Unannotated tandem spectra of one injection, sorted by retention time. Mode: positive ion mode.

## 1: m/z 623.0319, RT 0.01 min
125.993;0.10
168.004;0.05
245.934;0.07
248.972;0.07
287.948;0.06
289.947;0.08
291.936;0.06
331.953;0.09
333.949;0.05
351.955;0.10
352.943;0.06
353.958;0.06
391.974;0.07
393.972;0.22
395.963;0.09
413.975;0.19
415.973;0.08
435.990;0.05
455.989;0.31
457.981;0.11
475.992;0.33
477.990;0.51
540.004;0.98
541.011;0.10
558.017;0.28
559.021;0.07
560.021;0.05
623.031;1.00

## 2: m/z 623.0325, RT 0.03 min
125.991;0.05
186.964;0.04
245.934;0.06
248.977;0.07
270.977;0.05
287.949;0.07
289.948;0.05
290.925;0.07
291.942;0.11
331.955;0.08
333.950;0.05
351.956;0.09
354.937;0.06
393.970;0.26
395.973;0.05
413.978;0.10
415.973;0.13
416.964;0.05
455.986;0.16
475.993;0.25
477.988;0.44
478.035;0.05
478.985;0.09
540.005;1.00
541.008;0.08
558.018;0.27
559.021;0.07
623.033;0.71

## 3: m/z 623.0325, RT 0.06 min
168.002;0.06
267.938;0.06
268.927;0.04
269.935;0.05
287.946;0.09
289.939;0.09
290.928;0.06
291.939;0.09
292.924;0.06
309.967;0.04
331.958;0.08
351.962;0.09
353.956;0.06
371.972;0.05
393.971;0.15
413.976;0.10
415.972;0.10
416.957;0.05
455.987;0.14
457.988;0.07
475.995;0.23
477.990;0.18
479.005;0.07
540.005;1.00
541.007;0.11
558.015;0.32
559.014;0.05
623.033;0.71

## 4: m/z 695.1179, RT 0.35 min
157.061;0.04
159.023;0.04
539.998;0.04
622.029;1.00
623.031;0.30
624.030;0.11

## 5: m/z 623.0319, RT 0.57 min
167.998;0.06
269.935;0.05
274.938;0.07
289.941;0.08
290.930;0.11
292.933;0.07
331.952;0.12
332.939;0.07
333.940;0.07
349.969;0.05
351.956;0.10
353.956;0.08
393.971;0.19
413.975;0.12
415.973;0.14
455.987;0.13
457.985;0.07
475.993;0.13
477.988;0.34
478.980;0.11
494.000;0.07
519.993;0.06
540.005;1.00
541.009;0.12
542.022;0.05
558.014;0.41
602.023;0.08
623.031;0.84

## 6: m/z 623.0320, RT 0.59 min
125.992;0.07
204.974;0.05
229.985;0.04
287.945;0.07
289.944;0.05
291.943;0.05
311.949;0.04
329.959;0.07
331.951;0.12
333.950;0.05
351.961;0.09
373.963;0.04
391.974;0.04
393.970;0.17
395.966;0.05
413.979;0.10
415.971;0.13
416.954;0.04
455.986;0.13
457.983;0.06
475.993;0.22
477.989;0.45
494.004;0.04
540.007;0.68
541.010;0.09
542.008;0.04
558.017;0.24
623.032;1.00

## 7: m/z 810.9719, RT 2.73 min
139.052;0.13
146.084;0.18
168.063;0.25
170.080;0.46
187.123;0.19
188.092;1.00
188.125;0.29
189.101;0.18
193.068;0.13
218.063;0.18
220.073;0.18
272.696;0.14
328.692;0.12
388.144;0.15
405.151;0.26
421.053;0.20
421.141;0.23
422.147;0.18
423.156;0.15
498.258;0.14
505.597;0.15
556.917;0.15
598.493;0.14
608.228;0.48
609.232;0.16
609.276;0.13
610.223;0.13
695.035;0.13

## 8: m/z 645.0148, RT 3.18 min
86.095;0.40
120.082;0.42
177.987;0.40
181.045;0.34
203.134;0.33
204.127;0.41
226.123;0.35
227.106;0.38
230.112;0.31
231.077;0.35
300.158;0.34
302.135;0.43
342.200;0.38
344.173;0.36
358.160;0.36
382.218;0.31
419.175;0.55
429.152;0.36
432.230;0.32
472.235;0.32
484.186;0.38
558.006;0.32
562.302;0.31
573.277;0.34
593.267;0.35
636.831;0.33
642.307;0.36
645.015;1.00

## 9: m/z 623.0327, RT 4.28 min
125.992;0.06
212.914;0.06
245.934;0.05
289.945;0.07
290.926;0.07
291.941;0.06
292.924;0.06
331.955;0.08
333.949;0.05
349.968;0.10
351.957;0.13
371.968;0.05
393.970;0.17
413.977;0.17
415.971;0.13
416.966;0.06
454.992;0.06
455.986;0.15
456.983;0.06
475.995;0.20
477.990;0.37
520.000;0.09
521.009;0.05
540.006;0.97
541.013;0.13
558.016;0.34
571.651;0.05
623.034;1.00

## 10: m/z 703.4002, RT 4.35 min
106.066;0.21
134.143;0.19
141.101;0.25
148.061;0.22
172.876;0.17
211.147;0.17
213.082;0.30
215.144;0.23
225.124;0.20
251.212;0.17
298.171;0.18
308.938;0.19
326.171;1.00
350.117;0.18
411.255;0.26
412.268;0.20
412.305;0.18
439.253;0.47
440.260;0.23
452.151;0.17
457.063;0.17
502.745;0.17
535.151;0.19
538.321;0.66
546.811;0.18
578.863;0.24
644.012;0.51
703.404;0.46

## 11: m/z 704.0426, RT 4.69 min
158.052;0.07
167.923;0.08
168.106;0.12
288.917;0.10
355.782;0.08
390.187;0.09
398.131;0.07
432.949;0.09
442.974;0.08
463.768;0.09
474.047;0.11
474.922;0.09
499.150;0.08
510.984;0.11
513.746;0.09
523.084;0.08
536.190;0.09
611.046;0.08
622.008;0.08
622.048;0.09
644.010;1.00
645.003;0.07
645.256;0.08
645.882;0.07
648.729;0.08
649.236;0.08
680.915;0.07
701.833;0.10

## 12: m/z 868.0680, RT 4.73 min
201.085;0.12
214.777;0.10
247.047;1.00
248.053;0.11
258.099;0.13
279.158;0.10
325.184;0.13
410.269;0.11
439.138;0.10
453.911;0.09
486.007;0.11
490.030;0.09
511.303;0.10
528.883;0.10
613.442;0.11
617.629;0.11
633.724;0.11
643.863;0.11
644.012;0.75
645.016;0.17
646.025;0.10
678.718;0.10
692.036;0.09
693.909;0.10
695.208;0.11
699.140;0.09
740.030;0.10
788.059;0.09

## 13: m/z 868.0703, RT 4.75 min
202.981;0.12
247.047;1.00
248.051;0.38
249.121;0.09
251.124;0.08
253.131;0.07
265.051;0.08
297.039;0.09
390.179;0.07
394.929;0.08
407.066;0.08
419.166;0.09
450.947;0.09
476.891;0.08
489.167;0.12
511.208;0.08
607.930;0.07
644.008;0.72
645.011;0.14
645.089;0.12
662.968;0.08
667.013;0.07
675.893;0.09
700.948;0.07
722.222;0.07
777.860;0.10
808.158;0.08
831.276;0.08

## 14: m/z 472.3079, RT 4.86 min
81.070;0.18
84.041;0.12
107.049;0.12
123.114;0.23
124.117;0.14
198.078;0.13
202.107;0.28
203.143;0.13
226.926;0.12
227.070;0.12
235.059;0.12
246.140;0.12
247.047;1.00
247.085;0.14
247.980;0.14
248.050;0.18
249.153;0.12
257.879;0.12
258.166;0.15
267.001;0.14
276.819;0.13
302.189;0.21
325.217;0.20
357.209;0.13
358.205;0.15
371.220;0.26
372.222;0.22
380.091;0.13

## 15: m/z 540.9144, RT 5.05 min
57.009;0.15
84.120;0.14
121.026;0.12
122.095;0.12
130.998;0.22
140.865;0.13
153.001;0.51
200.957;0.31
202.951;0.33
210.068;0.40
211.070;0.15
352.947;0.76
353.954;0.18
354.944;0.99
355.014;0.12
355.946;0.20
356.942;0.25
379.032;1.00
380.032;0.39
381.030;0.87
381.087;0.13
382.035;0.44
382.117;0.12
395.470;0.15
442.930;0.22
446.919;0.19
538.916;0.19
540.911;0.51

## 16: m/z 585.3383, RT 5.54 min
81.068;0.13
84.041;0.14
102.091;0.13
115.037;0.29
117.974;0.14
123.117;0.19
152.997;0.11
159.063;0.12
176.093;0.14
202.105;0.26
203.109;0.18
216.122;1.00
217.121;0.19
318.944;0.13
324.219;0.24
331.182;0.13
371.214;0.45
372.216;0.26
384.165;0.11
387.232;0.12
393.962;0.11
404.203;0.11
453.289;0.12
454.784;0.11
454.847;0.12
492.052;0.13
558.029;0.11
583.265;0.16

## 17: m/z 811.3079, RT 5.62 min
102.055;0.07
130.999;0.07
181.079;0.07
184.074;0.05
184.171;0.05
252.907;0.05
274.133;0.06
297.166;0.07
392.204;0.06
402.890;0.06
409.155;0.06
421.029;0.06
425.138;1.00
425.212;0.11
426.139;0.24
426.188;0.05
427.136;0.14
428.765;0.06
448.696;0.06
564.113;0.05
567.745;0.06
571.065;0.05
577.525;0.07
594.982;0.07
645.994;0.06
647.035;0.07
673.049;0.05
676.959;0.06

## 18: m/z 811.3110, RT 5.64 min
157.133;0.06
184.075;0.10
235.974;0.09
239.075;0.08
307.121;0.10
343.181;0.09
347.114;0.06
353.136;0.07
401.933;0.10
409.158;0.14
425.135;1.00
426.047;0.07
426.137;0.31
427.137;0.17
428.135;0.08
436.763;0.07
441.424;0.07
545.121;0.07
560.932;0.09
606.853;0.06
609.770;0.06
682.162;0.08
695.182;0.07
703.330;0.08
719.027;0.06
719.245;0.08
740.983;0.08
743.143;0.08

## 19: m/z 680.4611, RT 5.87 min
149.008;0.25
158.913;0.24
247.114;0.28
302.902;0.28
335.182;0.22
366.819;0.21
369.287;0.18
417.939;0.18
426.007;0.31
427.317;0.24
434.158;0.29
471.290;0.22
477.986;0.24
500.755;0.20
508.251;0.23
511.056;0.28
514.784;0.34
530.192;0.25
537.204;0.26
542.178;0.29
546.458;0.32
567.096;0.22
589.115;0.19
591.158;0.20
601.029;0.26
622.024;0.51
654.922;0.20
680.464;1.00

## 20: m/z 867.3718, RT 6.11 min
437.191;0.04
453.168;1.00
454.170;0.26
455.169;0.11
456.172;0.05

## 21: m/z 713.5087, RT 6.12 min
115.075;0.09
151.007;0.08
175.108;0.09
199.058;0.15
218.804;0.09
280.259;0.11
282.277;0.08
288.019;0.11
294.714;0.09
295.127;0.08
299.179;0.09
299.304;1.00
300.306;0.20
301.321;0.13
437.190;0.34
438.204;0.13
439.203;0.10
465.071;0.11
471.187;0.09
493.910;0.08
542.863;0.08
551.110;0.09
564.056;0.11
591.051;0.10
591.099;0.07
621.042;0.08
653.051;0.09
711.350;0.07

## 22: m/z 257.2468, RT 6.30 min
59.995;0.04
89.124;0.08
95.083;0.07
98.976;0.09
103.053;0.10
105.028;0.07
112.988;0.08
118.063;0.11
130.061;0.09
131.001;0.10
133.048;0.09
135.935;0.05
144.954;0.07
146.059;0.25
147.072;0.24
149.010;0.05
162.056;0.09
172.070;0.05
174.800;0.05
175.062;1.00
186.062;0.09
188.071;0.28
189.084;0.06

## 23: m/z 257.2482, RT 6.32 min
93.057;0.08
104.055;0.12
118.060;0.12
131.001;0.12
133.050;0.13
136.084;0.10
140.066;0.12
146.058;0.25
147.066;0.74
158.064;0.14
162.050;0.12
171.026;0.08
174.055;0.12
175.063;1.00
176.070;0.12
186.054;0.14
188.070;0.39
189.076;0.12
200.117;0.10
209.064;0.10
214.052;0.11
223.175;0.11

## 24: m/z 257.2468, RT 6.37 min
54.933;0.11
77.984;0.07
98.989;0.07
103.055;0.09
105.035;0.11
112.921;0.10
130.998;0.17
133.058;0.08
134.053;0.06
146.059;0.38
147.067;0.25
149.017;0.11
159.068;0.09
174.060;0.06
175.063;1.00
175.168;0.04
176.075;0.06
177.068;0.07
186.050;0.11
186.092;0.05
188.068;0.49
189.077;0.19
190.091;0.12
200.072;0.06
234.940;0.07

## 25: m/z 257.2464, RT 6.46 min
91.052;0.11
96.981;0.08
98.975;0.14
107.084;0.11
118.065;0.11
118.998;0.10
121.100;0.08
130.065;0.08
131.000;0.10
133.063;0.08
142.064;0.14
146.060;0.41
147.067;0.25
147.100;0.14
161.042;0.09
162.060;0.14
167.023;0.16
167.069;0.10
174.057;0.10
175.003;0.07
175.061;1.00
186.054;0.18
187.056;0.14
188.070;0.23
189.076;0.08
200.097;0.08
207.052;0.11
227.103;0.15

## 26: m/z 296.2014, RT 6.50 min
58.976;0.05
58.989;0.06
105.034;0.07
107.050;0.09
108.055;0.05
149.057;0.11
157.081;0.05
159.067;0.48
160.069;0.05
168.080;0.14
170.064;0.06
172.075;0.34
173.078;0.20
183.847;0.05
184.074;1.00
185.081;0.49
186.089;0.07
197.081;0.05
198.052;0.06
198.095;0.10
210.094;0.08
212.107;0.05
222.083;0.05
224.069;0.04
229.144;0.05
251.146;0.05
283.118;0.04
296.200;0.07

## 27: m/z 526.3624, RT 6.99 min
81.069;0.15
97.100;0.31
105.067;0.14
107.051;0.15
133.970;0.16
134.107;0.18
142.024;0.57
143.025;0.13
147.114;0.15
155.008;0.15
159.115;0.21
171.117;0.13
173.137;0.13
191.175;0.14
213.087;0.16
231.050;0.16
233.109;0.14
241.203;0.13
242.195;0.25
255.207;0.13
327.349;0.13
340.894;0.15
367.332;0.34
373.193;0.13
383.332;1.00
383.395;0.13
384.336;0.39
465.203;0.14

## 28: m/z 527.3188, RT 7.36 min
105.112;0.08
121.027;0.10
125.000;0.08
136.934;0.09
142.020;0.08
153.120;0.08
159.111;0.08
184.074;0.17
185.082;0.09
187.050;0.09
187.072;0.08
211.129;0.42
212.132;0.11
213.160;0.08
250.178;0.09
335.838;0.10
357.189;0.37
358.193;0.21
359.186;0.08
367.334;0.09
371.152;0.08
381.259;0.44
382.267;0.11
385.181;0.09
405.272;0.08
465.235;0.15
480.427;0.08
527.318;1.00

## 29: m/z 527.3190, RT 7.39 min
86.099;0.16
95.087;0.08
104.111;0.30
135.116;0.07
136.128;0.08
169.045;0.14
172.145;0.07
184.073;0.23
185.071;0.09
187.058;0.14
192.955;0.07
209.084;0.07
211.015;0.07
211.129;0.75
212.135;0.14
213.134;0.12
229.144;0.08
257.161;0.07
297.169;0.07
339.172;0.13
357.191;0.47
358.192;0.38
363.257;0.08
381.259;0.65
382.263;0.23
383.267;0.08
428.214;0.08
527.318;1.00

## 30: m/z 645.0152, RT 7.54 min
83.051;0.07
106.049;0.10
111.044;0.17
172.148;0.09
225.091;0.09
247.130;0.11
291.128;0.09
305.159;0.08
321.146;0.08
323.256;0.07
329.067;0.08
331.230;0.07
339.237;0.09
341.159;0.07
341.212;0.08
342.210;0.09
343.192;0.10
343.226;0.09
345.234;1.00
346.159;0.09
346.237;0.27
347.238;0.08
352.151;0.07
369.214;0.11
375.231;0.11
402.052;0.11
487.327;0.09
643.464;0.08

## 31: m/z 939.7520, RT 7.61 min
288.867;0.08
315.192;0.09
323.254;0.19
323.280;0.10
339.205;0.11
341.205;0.19
345.143;0.09
345.235;0.46
346.244;0.09
357.231;0.08
359.218;0.08
375.237;0.10
427.272;0.10
566.226;0.10
569.841;0.11
596.214;0.09
611.145;0.08
635.282;0.12
635.342;0.08
639.487;1.00
639.622;0.13
640.491;0.74
641.495;0.12
642.306;0.08
644.019;0.10
644.610;0.10
839.660;0.09
918.277;0.08

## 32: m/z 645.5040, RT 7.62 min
97.106;0.10
109.847;0.10
136.934;0.09
153.128;0.07
252.266;0.07
253.043;0.08
264.262;0.07
293.119;0.06
302.107;0.14
330.330;0.11
343.189;0.10
343.234;0.09
343.723;0.06
345.195;0.10
345.235;1.00
345.335;0.11
346.193;0.07
346.242;0.41
346.276;0.10
347.223;0.08
347.301;0.11
350.299;0.12
386.255;0.08
471.174;0.07
476.219;0.07
545.432;0.08
556.444;0.07
632.464;0.07

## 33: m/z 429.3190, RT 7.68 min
91.064;0.13
106.062;0.15
126.973;0.13
144.088;0.16
184.074;0.11
189.005;0.11
200.198;0.09
207.126;0.12
264.270;0.12
302.159;0.09
307.225;0.11
308.139;0.13
321.210;0.13
322.208;0.11
325.227;0.10
336.206;0.13
339.221;0.10
343.218;0.11
346.978;0.16
351.275;0.13
353.211;0.12
357.231;0.14
358.232;0.09
364.299;0.10
385.326;0.11
418.199;0.12
426.459;0.17
429.316;1.00

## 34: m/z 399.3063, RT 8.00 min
96.090;0.13
97.074;0.09
112.052;0.16
114.973;0.06
115.964;0.11
116.970;0.09
123.116;0.11
124.166;0.10
125.031;0.09
201.991;0.12
213.006;0.12
229.912;0.10
235.992;0.11
238.172;0.07
247.933;0.10
249.900;0.05
255.817;0.11
264.273;0.18
265.270;0.08
265.947;0.11
300.193;0.09
300.234;0.09
331.954;0.07
338.381;0.07
343.222;0.06
365.271;0.06
399.307;1.00

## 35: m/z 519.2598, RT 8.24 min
147.100;0.10
199.089;0.10
200.992;0.12
251.051;0.10
252.143;0.09
279.086;0.08
287.065;0.14
288.901;0.10
307.102;0.15
310.117;0.13
333.242;0.10
344.228;0.12
354.273;0.08
360.330;0.11
363.174;0.14
364.174;0.13
366.043;0.08
398.116;0.08
402.423;0.07
425.044;0.09
442.368;0.09
455.395;0.10
477.278;0.10
481.142;0.11
502.843;0.12
516.332;0.10
517.367;0.09
519.257;1.00

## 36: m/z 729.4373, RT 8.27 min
85.104;0.16
87.042;0.12
95.091;0.15
147.066;0.13
155.015;0.13
179.129;0.12
184.073;1.00
240.244;0.15
264.274;0.12
302.865;0.12
317.183;0.12
326.214;0.12
333.114;0.13
353.285;0.13
363.183;0.15
371.150;0.12
388.281;0.12
427.194;0.14
589.536;0.13
591.541;0.17
591.661;0.12
592.536;0.18
660.796;0.15
667.491;0.15
685.434;0.12
685.475;0.15
686.441;0.20
729.439;0.35

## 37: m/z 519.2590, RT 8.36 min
111.045;0.15
139.075;0.10
147.056;0.10
164.928;0.09
187.050;0.07
190.066;0.09
193.088;0.09
218.131;0.11
252.051;0.10
258.850;0.10
261.107;0.10
264.267;0.10
265.059;0.12
307.102;0.13
315.168;0.09
338.378;0.10
346.171;0.08
361.346;0.08
363.162;0.15
364.165;0.10
374.220;0.11
415.986;0.10
421.833;0.08
459.336;0.16
500.372;0.10
516.346;0.10
517.204;0.11
519.260;1.00

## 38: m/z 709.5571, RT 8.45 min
107.045;0.08
184.072;0.12
211.078;0.06
270.299;0.06
274.080;0.06
274.996;0.06
280.845;0.08
281.155;0.06
298.116;0.05
318.962;0.06
333.289;0.06
340.286;0.06
351.253;0.10
353.264;0.83
353.345;0.06
354.228;0.07
354.268;0.18
355.269;0.07
356.323;0.05
357.141;0.05
379.282;1.00
379.816;0.06
380.283;0.38
495.192;0.06
498.263;0.06
507.016;0.06
559.995;0.07
566.477;0.07

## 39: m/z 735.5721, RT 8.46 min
180.914;0.04
184.073;0.42
379.280;1.00
380.284;0.34
381.288;0.04
407.185;0.04
591.537;0.04
733.508;0.04

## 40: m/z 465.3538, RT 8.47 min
85.065;0.12
88.884;0.12
122.073;0.14
123.116;0.09
153.128;0.10
194.862;0.06
200.976;0.09
212.056;0.07
227.079;0.15
239.029;0.07
243.128;0.09
255.141;0.07
277.110;0.11
283.172;0.08
284.857;0.07
293.160;0.06
311.295;0.36
312.284;0.08
328.231;0.10
329.330;0.09
353.229;0.08
353.269;0.10
368.353;0.38
376.295;0.07
404.288;0.08
450.226;0.07
463.307;0.08
465.353;1.00

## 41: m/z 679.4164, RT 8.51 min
107.970;0.09
135.035;0.08
168.062;0.10
184.072;0.17
229.142;0.09
264.274;0.10
269.137;0.08
296.293;0.09
325.163;0.10
350.218;0.08
353.265;0.11
353.350;0.10
353.948;0.08
380.285;0.09
388.258;0.08
435.187;0.08
439.211;0.09
447.918;0.08
495.262;0.08
518.489;0.16
551.326;0.11
553.325;0.08
562.745;0.08
586.373;0.08
607.388;0.25
613.389;0.09
670.376;0.08
679.418;1.00

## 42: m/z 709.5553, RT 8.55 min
125.000;0.16
140.066;0.15
184.074;0.27
185.090;0.13
186.078;0.24
187.078;0.14
205.114;0.22
241.123;0.14
258.090;0.12
283.259;0.23
292.987;0.12
301.027;0.17
313.279;0.14
315.164;0.12
325.215;0.20
325.270;0.13
337.165;0.12
351.245;0.12
352.243;0.18
353.266;0.93
354.270;0.26
369.344;0.12
379.279;1.00
380.281;0.34
381.294;0.13
487.394;0.13
619.444;0.15
707.448;0.14

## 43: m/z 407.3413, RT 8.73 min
44.985;0.14
87.044;0.13
93.068;0.18
120.863;0.11
127.022;0.11
166.063;0.11
184.073;0.32
195.062;0.14
195.123;0.14
215.147;0.10
228.057;0.12
237.078;0.14
250.189;0.11
254.173;0.13
264.269;0.53
277.249;0.12
289.117;0.11
293.300;0.12
297.211;0.11
303.121;0.11
306.685;0.13
324.357;0.13
336.753;0.11
348.078;0.11
368.386;0.20
381.372;0.13
391.099;0.12
407.340;1.00

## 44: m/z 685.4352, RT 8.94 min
109.099;0.05
124.084;0.06
143.068;0.05
144.955;0.06
146.031;0.07
158.099;0.06
173.028;0.08
177.108;0.05
184.072;0.20
195.104;0.06
198.181;0.06
215.159;0.05
257.241;0.07
266.164;0.06
281.098;0.05
301.204;0.08
365.158;0.06
387.256;0.05
389.234;0.05
396.139;0.05
398.330;0.06
399.180;0.05
496.272;0.08
553.341;0.10
569.386;0.06
666.501;0.06
683.619;0.07
685.434;1.00

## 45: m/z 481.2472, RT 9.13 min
95.087;0.08
137.057;0.07
194.045;0.11
194.860;0.11
201.100;0.11
211.188;0.16
221.130;0.10
235.166;0.11
245.147;0.15
275.086;0.12
320.007;0.07
327.231;0.08
328.231;0.11
336.997;0.11
337.165;0.13
375.066;0.10
381.317;0.12
396.832;0.07
400.205;0.07
420.222;0.06
422.372;0.11
425.182;0.08
451.526;0.08
461.409;0.07
461.443;0.09
465.337;0.10
479.317;0.22
481.246;1.00

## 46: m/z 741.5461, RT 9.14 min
70.903;0.06
117.093;0.08
135.137;0.09
164.009;0.11
175.063;0.07
184.075;0.12
185.055;0.06
263.228;0.06
288.188;0.09
339.304;0.06
356.882;0.06
379.340;0.06
381.295;1.00
382.300;0.52
441.224;0.07
457.285;0.06
536.486;0.07
558.492;0.09
559.463;0.07
559.497;0.06
578.521;0.07
599.501;0.10
601.506;0.12
603.532;0.24
620.499;0.07
682.476;0.10
683.484;0.18
739.566;0.06

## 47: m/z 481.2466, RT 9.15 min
125.100;0.06
132.097;0.05
135.079;0.07
155.102;0.07
174.026;0.06
194.089;0.06
196.038;0.06
205.051;0.08
226.217;0.06
235.047;0.06
239.247;0.06
245.115;0.06
249.181;0.06
253.059;0.07
275.081;0.09
292.082;0.06
293.097;0.07
306.243;0.06
326.289;0.07
367.223;0.06
389.289;0.07
419.301;0.07
424.262;0.07
425.189;0.12
426.185;0.10
441.290;0.12
479.365;0.08
481.247;1.00

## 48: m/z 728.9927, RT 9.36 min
95.081;0.10
98.078;0.12
99.078;0.09
117.086;0.11
118.088;0.09
139.070;0.10
157.103;0.21
175.134;0.28
176.132;0.12
183.220;0.14
184.072;1.00
186.123;0.20
210.109;0.10
225.064;0.10
247.239;0.10
273.186;0.11
291.220;0.10
292.224;0.12
341.335;0.10
586.483;0.11
589.512;0.16
589.553;0.11
591.533;0.34
592.529;0.12
631.579;0.09
685.441;0.30
686.443;0.23
687.451;0.18

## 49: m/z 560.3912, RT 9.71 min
137.134;0.14
150.849;0.14
163.124;0.14
164.116;0.14
169.095;0.16
171.096;0.15
180.137;0.23
184.073;0.19
190.121;0.26
197.082;0.15
208.134;0.26
210.135;0.14
213.069;0.16
215.121;0.14
216.094;0.15
218.117;0.14
236.127;0.32
264.284;0.18
305.174;0.14
305.222;0.13
347.137;0.13
444.315;0.13
448.266;0.22
500.375;0.33
501.373;0.33
502.483;0.13
558.372;0.33
560.390;1.00

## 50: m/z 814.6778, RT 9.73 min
104.104;0.07
137.092;0.04
184.073;1.00
185.074;0.16
240.241;0.04
253.274;0.04
264.269;0.22
282.275;0.06
283.269;0.05
287.187;0.06
604.598;0.10
616.600;0.12
617.606;0.07
618.616;0.05
634.611;0.16
635.607;0.05
675.611;0.05
796.654;0.06
796.693;0.07

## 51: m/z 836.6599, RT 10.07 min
117.089;0.19
131.039;0.21
152.165;0.22
173.154;0.35
175.137;0.18
177.108;0.19
183.972;0.26
184.073;0.94
185.082;0.33
231.159;0.22
242.279;0.16
299.061;0.17
331.180;0.15
355.067;0.18
356.079;0.15
357.055;0.18
494.353;0.18
530.678;0.15
549.158;0.18
563.510;0.15
599.492;0.15
678.570;0.15
777.555;0.15
782.555;0.15
805.455;0.18
833.601;0.16
833.674;0.15
836.657;1.00

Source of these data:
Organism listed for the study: Homo sapiens
MS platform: maXis
Preparation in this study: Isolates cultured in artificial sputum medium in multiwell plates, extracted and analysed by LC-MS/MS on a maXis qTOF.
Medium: artificial sputum medium
Material: culture
Study: CF Strains ASM Media
Repository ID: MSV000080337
